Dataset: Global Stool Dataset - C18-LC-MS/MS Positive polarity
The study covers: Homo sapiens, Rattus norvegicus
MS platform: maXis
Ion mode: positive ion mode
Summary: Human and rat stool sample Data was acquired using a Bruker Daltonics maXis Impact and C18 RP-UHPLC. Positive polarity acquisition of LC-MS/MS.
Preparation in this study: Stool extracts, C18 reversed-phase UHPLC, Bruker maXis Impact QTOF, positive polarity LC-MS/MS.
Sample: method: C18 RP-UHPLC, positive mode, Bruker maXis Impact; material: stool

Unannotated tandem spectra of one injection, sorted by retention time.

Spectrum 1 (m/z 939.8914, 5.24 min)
strong (>30%): 116.0715 237.1218
medium (5-30%): 120.0820 130.0688 136.0756 136.0987 180.1025 185.0895 187.1435 215.1398 217.1346 243.1332 243.1674 245.1295 301.1551 457.2425 567.2844 585.2783

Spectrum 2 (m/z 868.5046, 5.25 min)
strong (>30%): 868.5055
weak (<5%): 116.0705 129.1019 133.0847 178.0596 180.1021 185.1283 192.1068 203.1048 291.1645 301.1538 302.1535 303.1695 325.1003 434.2095 437.1740 440.1819 563.2374

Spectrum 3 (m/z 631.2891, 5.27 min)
strong (>30%): 341.1340 508.2060 509.2140
medium (5-30%): 180.1014 215.1366 267.1329 291.0955 297.1418 301.1510 342.1391 343.1589 436.1879 450.2004 465.2243 466.2290 488.2023 510.2152 631.2819

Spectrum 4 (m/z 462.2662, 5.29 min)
strong (>30%): 119.0842 121.1012 126.0211 159.1126 166.0852 172.0815 177.1269 180.1009 205.0900 209.1279 233.0943 299.1348 301.1553 337.2498 342.1558 448.2810 460.3033 462.2636

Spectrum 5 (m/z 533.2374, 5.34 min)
strong (>30%): 161.0594 180.1012 225.0898 369.2039
medium (5-30%): 133.0632 145.0619 175.0746 185.0944 185.1290 187.0735 211.1095 213.0883 215.1071 227.1074 237.1255 239.1069 411.2130 455.2028

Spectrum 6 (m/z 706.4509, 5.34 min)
strong (>30%): 706.4514
medium (5-30%): 133.0847 180.1020
weak (<5%): 110.0722 113.0604 166.0867 177.1129 178.1104 259.1147 279.1398 287.1357 301.1538 308.1072 343.1668 405.1200 466.2473 497.2348 704.3529

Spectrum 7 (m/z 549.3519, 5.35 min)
strong (>30%): 180.1007 478.3144
medium (5-30%): 144.0842 181.1054 215.1371 301.2147 302.2216 303.1702 343.1666 442.2931 460.3037 461.3071 479.3182 480.3162 513.3360 547.3080 547.3514 549.3575

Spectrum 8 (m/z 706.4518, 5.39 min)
strong (>30%): 706.4520
weak (<5%): 124.0731 133.0890 159.0890 180.1012 181.1098 182.1113 188.0332 213.1205 258.1246 301.1539 303.1711 343.1662 405.1148 406.2268 538.2710 591.3135

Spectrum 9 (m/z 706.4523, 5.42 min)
strong (>30%): 706.4521
weak (<5%): 118.0888 133.0835 136.0755 157.1340 166.0859 180.1025 207.1179 226.1175 232.1330 299.1402 301.1497 303.1695 343.1668 370.1767 467.2331 591.3281 704.2764

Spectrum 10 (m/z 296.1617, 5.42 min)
strong (>30%): 110.0604 124.0757 125.0832 136.0753 164.0704 211.1221 212.1280 225.1369 269.1292 283.1454 285.1595
medium (5-30%): 94.0653 122.0605 180.1019 224.1308 270.1344 271.1431 284.1491

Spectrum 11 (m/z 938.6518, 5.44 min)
strong (>30%): 116.0697 187.1436 237.1229 238.1250
medium (5-30%): 130.0880 136.0742 177.0596 180.1027 189.1208 192.1000 215.1401 229.1548 265.1174 301.1555 430.3311 431.3274 525.3091 589.3022

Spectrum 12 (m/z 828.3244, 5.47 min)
strong (>30%): 180.1010 301.1532 303.1686
medium (5-30%): 122.0583 181.1043 241.1280 302.1567 391.0974 403.0940 404.0993 430.3279 526.1608 528.1797 529.1794 587.2661
weak (<5%): 166.0860 230.1427 405.1230

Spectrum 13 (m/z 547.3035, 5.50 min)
strong (>30%): 122.0275 130.0501 163.1473 166.0839 180.1004 343.1644 547.3019
medium (5-30%): 119.0822 135.0830 145.0986 164.0355 205.1564 303.1679 337.2503 357.1420 544.3497 545.2953 545.3474

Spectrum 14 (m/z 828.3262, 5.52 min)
strong (>30%): 180.1012 303.1694
medium (5-30%): 181.1052 301.1547 304.1731 403.0947 528.1782
weak (<5%): 124.0750 138.0923 166.0908 299.1395 302.1581 391.0974 404.0977 526.1614 529.1812

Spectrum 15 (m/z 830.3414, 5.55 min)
strong (>30%): 180.1012 303.1696
medium (5-30%): 124.0762 138.0909 181.1039 301.1526 304.1702 403.0968 528.1804
weak (<5%): 136.0773 182.1067 230.1555 302.1592 343.1655 345.1809 391.0934 529.1790 530.1721

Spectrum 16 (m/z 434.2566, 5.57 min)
strong (>30%): 121.1007 124.0375 139.1093 161.1324 166.0849 167.0873 169.1008 173.1328 192.1010 244.1394 270.1527 277.2163 293.2067 316.1567 343.1648 380.2212 398.2359 416.2487

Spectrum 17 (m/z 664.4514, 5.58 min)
strong (>30%): 223.1438 406.2936
medium (5-30%): 145.1348 164.1100 166.0862 180.1028 224.1451 241.1536 259.1667 261.1537 299.1382 301.1535 303.1700 394.2733 407.2961 574.4205 662.4291 664.4583

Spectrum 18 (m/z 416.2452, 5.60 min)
strong (>30%): 137.0585 159.1143 166.0851 171.1161 175.1142 180.1016 184.0998 290.1011 294.1348 307.1445 343.1628 414.3366
medium (5-30%): 107.0858 124.0754 147.1168 227.1033 261.1805 315.1021

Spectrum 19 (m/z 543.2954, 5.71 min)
strong (>30%): 271.1440 419.2200 420.2235
medium (5-30%): 166.0856 180.1005 272.1492 297.1583 298.1660 343.1631 361.2301 404.1954 418.2113 421.2325 422.2373 526.3647 540.3737 541.2862 543.2983

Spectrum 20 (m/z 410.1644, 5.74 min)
strong (>30%): 122.0267 149.0595 263.0805 343.1649
medium (5-30%): 107.0842 116.0700 135.0450 145.1020 146.0262 164.0358 166.0925 184.1084 229.1297 247.1349 264.0818 281.0909 337.2519 344.1682

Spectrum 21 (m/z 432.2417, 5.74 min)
strong (>30%): 118.0876 119.0858 151.1141 157.0974 161.1317 177.0540 180.0993 181.1025 276.1248 277.2165 316.1559 343.1633 398.2394 412.3185 414.1797 414.2296 414.3326 430.3336

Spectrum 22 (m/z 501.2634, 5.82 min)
strong (>30%): 144.1049 166.0890 180.1015 282.1692 339.2391 340.2441 343.1650 501.2635
medium (5-30%): 135.1183 145.1024 149.0952 149.1312 177.1293 181.1023 279.1569 280.1668 301.1536 338.2316

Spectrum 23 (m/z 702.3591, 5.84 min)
strong (>30%): 301.1537 303.1706 343.1659 344.1635 465.2247 589.2988
medium (5-30%): 136.0750 166.0876 180.1015 277.1179 345.1492 466.2341 467.2407 577.2772 578.2864 587.2902 590.3055 702.3528

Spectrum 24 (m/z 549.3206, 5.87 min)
strong (>30%): 122.0257 130.0507 166.0844 180.1004 303.1692 530.3461 547.3654 549.3217
medium (5-30%): 131.0858 147.1169 164.0379 167.1089 189.1634 343.1631 406.2936 407.3067 529.3440 531.3402

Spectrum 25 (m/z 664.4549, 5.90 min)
strong (>30%): 180.1003 223.1454 394.2725 406.2942 664.4548
medium (5-30%): 145.1322 147.0461 163.0386 166.0865 177.0582 211.1116 222.1579 224.1469 301.1559 370.2767 484.3055 574.4202 662.4171

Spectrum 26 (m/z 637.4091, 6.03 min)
strong (>30%): 209.1285 370.2738 406.2969 407.2970 547.3751
medium (5-30%): 166.0875 180.1030 214.1071 227.1439 245.1533 303.1706 343.1653 388.2872 394.2730 396.2881 427.3107 548.3813 637.4089

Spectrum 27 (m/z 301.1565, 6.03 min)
strong (>30%): 153.0188 177.0551 258.0533 286.0484
medium (5-30%): 117.0350 134.0362 137.0600 145.0294 149.0613 154.0219 163.0388 178.0569 179.0350 229.0500 259.0559 287.0518
weak (<5%): 241.0476 288.0539

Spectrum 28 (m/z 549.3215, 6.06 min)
strong (>30%): 122.0254 130.0497 180.1017 189.1642 299.1786 300.1800 343.1629 547.3623
medium (5-30%): 130.0881 138.0966 144.1013 166.0847 334.6795 409.1848 417.1831 427.1904 445.2051 546.3461

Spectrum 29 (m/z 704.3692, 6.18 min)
strong (>30%): 343.1622 591.3123
medium (5-30%): 344.1651 466.2291 467.2357 589.2941 590.2993 592.3148 593.3166
weak (<5%): 345.1678 465.2182 468.2391

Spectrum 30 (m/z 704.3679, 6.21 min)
strong (>30%): 343.1607 591.3108
medium (5-30%): 180.0983 299.1371 301.1524 344.1642 466.2275 467.2344 589.2913 592.3129 593.3188
weak (<5%): 303.1635 345.1670 369.1990 389.2602 464.2080 468.2385 590.2968
